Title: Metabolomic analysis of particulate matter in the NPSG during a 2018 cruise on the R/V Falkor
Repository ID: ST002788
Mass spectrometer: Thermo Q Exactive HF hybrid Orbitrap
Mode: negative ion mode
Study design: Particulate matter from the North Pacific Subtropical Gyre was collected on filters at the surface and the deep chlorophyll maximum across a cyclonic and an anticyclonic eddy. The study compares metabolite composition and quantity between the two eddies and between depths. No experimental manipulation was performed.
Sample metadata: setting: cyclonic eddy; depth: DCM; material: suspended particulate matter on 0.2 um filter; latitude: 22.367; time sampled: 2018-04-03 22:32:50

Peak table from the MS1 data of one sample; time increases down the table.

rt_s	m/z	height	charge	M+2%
353	60.974	1.7e5	-	-
353	173.957	9.2e4	-	-
354	110.035	2.2e5	-	-
354	331.177	1.9e5	-	-
354	205.160	1.2e5	-	-
354	311.169	1.2e5	-	-
354	193.072	8.8e4	-	-
354	194.905	1.2e5	-	-
354	185.118	9.7e4	-	-
355	65.013	5.3e5	-	-
355	82.029	4.5e5	-	-
355	65.997	3.3e5	-	-
355	150.067	3.2e5	-	-
355	111.055	2.7e5	-	-
355	151.062	1.8e5	-	-
355	99.019	1.6e5	-	-
355	125.035	1.4e5	-	-
355	108.019	1.3e5	-	-
355	111.019	1.3e5	-	-
355	93.008	1.2e5	-	-
355	190.073	6.9e4	-	-
357	275.151	2.0e5	-	-
357	229.072	1.1e5	-	-
358	331.140	1.4e5	-	-
358	199.061	1.2e5	-	-
358	357.193	8.0e4	-	-
359	285.135	1.5e5	-	-
359	361.151	9.4e4	-	-
359	123.019	7.9e4	-	-
359	431.229	7.6e4	-	-
359	447.224	6.3e4	-	-
360	61.017	3.5e5	-	-
360	389.182	1.5e5	-	-
360	78.918	1.3e5	-	-
360	85.998	9.5e4	-	-
360	292.148	7.3e4	-	-
361	267.074	1.3e5	-	-
362	105.045	5.3e5	-	-
362	92.024	5.2e5	-	-
362	123.055	4.0e5	-	-
362	136.051	4.0e5	-	-
362	148.051	3.9e5	-	-
362	163.062	3.3e5	-	-
362	162.067	2.4e5	-	-
362	134.072	1.3e5	-	-
362	125.060	1.2e5	-	-
362	183.066	1.1e5	-	-
362	72.992	1.0e5	-	-
363	449.240	1.2e5	-	-
363	162.959	9.1e4	-	-
364	161.081	5.8e5	-	-
364	261.098	1.7e5	-	-
364	349.188	1.5e5	-	-
364	189.113	1.2e5	-	-
364	139.016	1.1e5	-	-
364	143.034	7.4e4	-	-
365	97.065	3.5e5	-	-
365	345.156	1.6e5	-	-
365	60.974	1.2e5	-	-
365	255.088	8.9e4	-	-
365	293.161	1.6e5	-	-
365	157.086	1.3e5	-	-
367	123.044	1.0e5	-	-
367	151.039	8.3e4	-	-
367	61.009	1.6e5	-	-
367	127.075	1.0e5	-	-
367	216.095	7.6e4	-	-
368	393.214	1.1e5	-	-
369	128.034	5.8e5	-	-
369	114.935	5.4e5	-	-
370	83.049	1.6e5	-	-
370	64.000	1.2e5	-	-
370	305.161	8.2e4	-	-
370	126.986	7.0e4	-	-
371	229.072	8.5e4	-	-
372	60.870	5.3e5	-	-
372	61.027	2.7e5	-	-
372	157.015	1.6e5	-	-
372	169.086	1.2e5	-	-
372	166.050	1.1e5	-	-
372	313.130	8.2e4	-	-
373	227.350	2.2e5	-	-
373	60.974	1.9e5	-	-
373	321.156	1.3e5	-	-
373	132.983	1.1e5	-	-
373	349.151	1.1e5	-	-
373	255.124	1.1e5	-	-
373	205.108	8.8e4	-	-
373	214.080	7.7e4	-	-
374	129.055	5.1e5	-	-
374	329.161	1.5e5	-	-
375	154.947	3.1e5	-	-
375	61.036	2.6e5	-	-
375	231.124	1.5e5	-	-
375	361.188	1.2e5	-	-
375	199.134	9.4e4	-	-
376	127.039	3.6e5	-	-
376	61.027	2.5e5	-	-
376	103.039	1.9e5	-	-
376	151.039	9.8e4	-	-
377	136.051	4.0e5	-	-
377	107.024	3.6e5	-	-
377	92.024	3.5e5	-	-
377	133.051	3.2e5	-	-
377	122.035	2.6e5	-	-
377	138.066	2.6e5	-	-
377	146.071	1.5e5	-	-
377	99.019	1.3e5	-	-
378	60.967	5.8e5	-	-
378	186.078	2.1e5	-	-
378	80.011	1.9e5	-	-
378	117.055	1.5e5	-	-
379	61.017	2.9e5	-	-
379	111.055	2.5e5	-	-
379	60.977	1.8e5	-	-
379	65.013	3.9e5	-	-
379	65.997	3.6e5	-	-
379	110.035	2.6e5	-	-
380	331.140	1.4e5	-	-
380	562.875	9.2e4	-	-
381	168.004	2.2e5	-	-
381	259.083	1.3e5	-	-
382	61.017	6.4e5	-	-
382	121.028	1.8e5	-	-
382	124.998	1.3e5	-	-
382	405.214	1.2e5	-	-
383	61.009	2.1e5	-	-
383	389.183	1.6e5	-	-
383	303.109	1.3e5	-	-
383	150.055	1.3e5	-	-
384	82.040	4.6e5	-	-
384	150.066	3.7e5	-	-
384	293.161	1.1e5	-	-
385	215.165	1.4e5	-	-
385	100.039	1.1e5	-	-
386	119.034	1.1e5	-	-
386	359.172	8.8e4	-	-
387	105.935	1.4e5	-	-
388	263.114	3.0e5	-	-
388	307.140	2.8e5	-	-
388	206.075	9.0e4	-	-
389	60.974	1.9e5	-	-
389	167.071	9.8e4	-	-
390	120.056	5.8e5	-	-
390	121.051	5.3e5	-	-
390	118.040	4.6e5	-	-
390	171.067	4.5e5	-	-
390	144.056	1.8e5	-	-
390	227.129	1.7e5	-	-
390	133.040	1.4e5	-	-
390	216.089	1.0e5	-	-
390	225.089	1.0e5	-	-
391	321.156	1.2e5	-	-
391	111.019	1.1e5	-	-
391	123.044	9.3e4	-	-
392	68.013	3.9e5	-	-
392	65.013	3.5e5	-	-
392	99.044	3.0e5	-	-
392	61.027	2.8e5	-	-
392	187.061	2.3e5	-	-
392	60.957	1.9e5	-	-
392	199.097	1.7e5	-	-
392	78.918	1.4e5	-	-
393	299.150	1.5e5	-	-
393	157.015	1.5e5	-	-
393	261.135	1.3e5	-	-
393	72.992	1.3e5	-	-
393	227.202	1.1e5	-	-
393	293.161	1.0e5	-	-
393	283.119	9.1e4	-	-
394	255.087	8.3e4	-	-
395	61.010	1.4e5	-	-
395	117.055	1.1e5	-	-
396	80.964	3.4e5	-	-
396	169.086	1.3e5	-	-
397	125.060	9.4e4	-	-
398	219.087	5.9e5	-	-
398	101.023	1.8e5	-	-
398	247.119	1.7e5	-	-
398	203.056	1.3e5	-	-
398	125.899	7.6e4	-	-
399	82.029	4.3e5	-	-
399	217.072	2.0e5	-	-
399	156.943	6.9e4	-	-
400	133.015	3.4e5	-	-
400	194.905	2.0e5	-	-
400	108.019	1.4e5	-	-
400	190.022	1.4e5	-	-
400	285.135	1.3e5	-	-
400	146.072	1.3e5	-	-
400	230.015	8.5e4	-	-
401	123.044	1.0e5	-	-
402	233.103	4.3e5	-	-
402	172.023	3.2e5	-	-
402	345.156	1.8e5	-	-
402	191.092	1.7e5	-	-
402	166.050	1.3e5	-	-
402	175.021	8.9e4	-	-
402	124.998	8.4e4	-	-
403	235.082	1.8e5	-	-
403	215.165	7.7e4	-	-
403	136.012	1.2e5	-	-
404	114.935	5.3e5	-	-
405	157.086	1.3e5	-	-
405	212.017	8.6e4	-	-
407	365.182	7.2e4	-	-
408	149.046	1.1e5	-	-
409	60.869	4.7e5	-	-
409	60.978	1.3e5	-	-
410	229.144	1.9e5	-	-
410	293.125	1.4e5	-	-
411	329.161	1.1e5	-	-
411	232.925	6.8e4	-	-
412	150.055	9.9e4	-	-
413	61.002	6.6e5	-	-
413	227.345	2.1e5	-	-
413	247.082	2.0e5	-	-
413	61.005	1.4e5	-	-
413	285.135	1.2e5	-	-
413	255.088	9.3e4	-	-
413	143.034	9.2e4	-	-
414	278.133	1.7e5	-	-
415	331.177	1.5e5	-	-
415	105.935	9.7e4	-	-
416	122.060	1.1e5	-	-
416	96.008	9.2e4	-	-
416	336.328	8.1e4	-	-
417	60.870	6.5e5	-	-
417	120.056	5.3e5	-	-
417	118.040	4.6e5	-	-
417	146.072	2.4e5	-	-
417	249.098	1.9e5	-	-
417	60.974	1.8e5	-	-
417	61.009	1.6e5	-	-
417	259.083	1.5e5	-	-
417	121.040	1.2e5	-	-
417	146.035	1.0e5	-	-
418	246.930	9.5e4	-	-
418	293.125	7.3e4	-	-
418	162.959	7.2e4	-	-
419	199.097	1.6e5	-	-
420	60.979	1.2e5	-	-
421	60.870	6.2e5	-	-
421	389.183	9.5e4	-	-
421	150.030	8.3e4	-	-
421	117.055	7.7e4	-	-
422	132.983	1.9e5	-	-
422	101.023	1.6e5	-	-
422	157.086	1.5e5	-	-
422	72.992	1.2e5	-	-
422	191.056	8.9e4	-	-
423	137.940	1.5e5	-	-
424	125.899	9.0e4	-	-
424	245.140	8.4e4	-	-
424	127.075	1.2e5	-	-
424	229.072	8.8e4	-	-
426	129.018	3.3e5	-	-
426	140.965	2.1e5	-	-
426	293.161	1.0e5	-	-
427	161.045	4.4e5	-	-
427	87.008	4.1e5	-	-
427	124.121	1.8e5	-	-
427	151.025	8.6e4	-	-
427	125.060	8.1e4	-	-
428	65.013	5.0e5	-	-
428	68.013	4.4e5	-	-
428	163.062	3.1e5	-	-
428	111.055	3.0e5	-	-
428	189.077	2.7e5	-	-
428	110.035	2.6e5	-	-
428	61.009	1.7e5	-	-
428	60.974	1.6e5	-	-
428	319.140	1.2e5	-	-
428	290.133	1.1e5	-	-
428	213.089	8.0e4	-	-
428	123.044	7.8e4	-	-
429	180.958	1.6e5	-	-
429	247.082	1.5e5	-	-
429	100.039	1.3e5	-	-
430	60.979	1.5e5	-	-
431	375.203	1.4e5	-	-
431	293.177	1.0e5	-	-
432	60.870	6.4e5	-	-
432	118.040	5.3e5	-	-
432	171.067	5.1e5	-	-
432	131.035	4.9e5	-	-
432	82.029	4.8e5	-	-
432	136.051	4.6e5	-	-
432	121.051	4.2e5	-	-
432	148.051	4.1e5	-	-
432	159.066	4.1e5	-	-
432	157.051	3.9e5	-	-
432	65.997	3.8e5	-	-
432	123.055	3.6e5	-	-
432	150.067	3.5e5	-	-
432	133.051	3.2e5	-	-
432	186.078	2.9e5	-	-
432	114.019	1.8e5	-	-
432	162.067	1.8e5	-	-
432	99.019	1.8e5	-	-
432	144.056	1.5e5	-	-
432	172.062	1.5e5	-	-
432	111.019	1.3e5	-	-
432	215.129	9.0e4	-	-
433	165.019	2.1e5	-	-
433	172.976	1.1e5	-	-
434	166.050	1.2e5	-	-
434	117.055	1.1e5	-	-
434	206.075	8.7e4	-	-
435	227.344	2.3e5	-	-
435	134.960	1.5e5	-	-
437	306.678	1.5e5	-	-
439	155.001	2.8e5	-	-
439	61.004	2.3e5	-	-
440	114.935	5.3e5	-	-
440	61.027	3.1e5	-	-
440	61.036	2.3e5	-	-
440	61.009	1.8e5	-	-
440	60.974	1.4e5	-	-
441	247.083	9.3e4	-	-
442	185.154	1.6e5	-	-
444	227.348	2.1e5	-	-
445	65.013	5.8e5	-	-
445	392.820	5.4e5	-	-
445	304.681	1.7e5	-	-
446	390.822	4.3e5	-	-
446	61.998	2.2e5	-	-
446	217.072	1.1e5	-	-
446	202.821	7.9e4	-	-
446	60.957	3.1e5	-	-
446	284.733	1.7e5	-	-
446	241.108	1.2e5	-	-
447	61.010	1.9e5	-	-
447	101.035	1.3e5	-	-
448	68.013	5.5e5	-	-
448	134.035	5.4e5	-	-
448	65.013	5.2e5	-	-
448	92.024	5.2e5	-	-
448	157.051	4.7e5	-	-
448	148.051	4.5e5	-	-
448	136.051	4.4e5	-	-
448	163.062	4.0e5	-	-
448	81.045	3.8e5	-	-
448	122.035	3.7e5	-	-
448	111.055	3.6e5	-	-
448	150.066	3.4e5	-	-
448	95.024	3.0e5	-	-
448	124.051	2.8e5	-	-
448	110.035	2.5e5	-	-
448	178.844	2.5e5	-	-
448	147.067	2.5e5	-	-
448	98.024	2.4e5	-	-
448	93.008	2.0e5	-	-
448	202.073	1.2e5	-	-
449	105.045	4.5e5	-	-
449	131.035	4.1e5	-	-
449	171.067	3.8e5	-	-
449	107.024	2.8e5	-	-
449	133.051	2.6e5	-	-
449	198.078	2.2e5	-	-
449	162.066	2.0e5	-	-
449	221.896	1.7e5	-	-
449	144.056	1.3e5	-	-
449	225.089	1.3e5	-	-
449	271.119	1.1e5	-	-
450	60.870	6.0e5	-	-
451	84.008	1.4e5	-	-
451	80.011	1.1e5	-	-
452	330.862	3.6e5	-	-
452	180.842	2.5e5	-	-
452	157.086	1.1e5	-	-
453	263.740	6.0e5	-	-
453	130.040	4.5e5	-	-
453	299.686	4.5e5	-	-
453	116.024	1.6e5	-	-
453	61.009	1.5e5	-	-
453	172.062	1.1e5	-	-
455	268.732	2.2e5	-	-
455	171.847	1.5e5	-	-
455	366.645	1.3e5	-	-
456	322.728	1.2e5	-	-
457	167.851	3.0e5	-	-
457	61.027	2.8e5	-	-
457	302.683	1.3e5	-	-
457	255.882	1.1e5	-	-
458	222.765	6.1e5	-	-
458	332.860	3.4e5	-	-
458	394.818	1.9e5	-	-
458	201.113	2.2e5	-	-
458	117.055	1.3e5	-	-
458	119.034	1.3e5	-	-
459	339.905	1.4e5	-	-
459	253.884	9.5e4	-	-
460	267.736	2.2e5	-	-
460	226.761	1.2e5	-	-
461	75.993	2.3e5	-	-
462	140.965	1.4e5	-	-
463	169.849	5.1e5	-	-
463	235.119	1.5e5	-	-
463	200.823	1.5e5	-	-
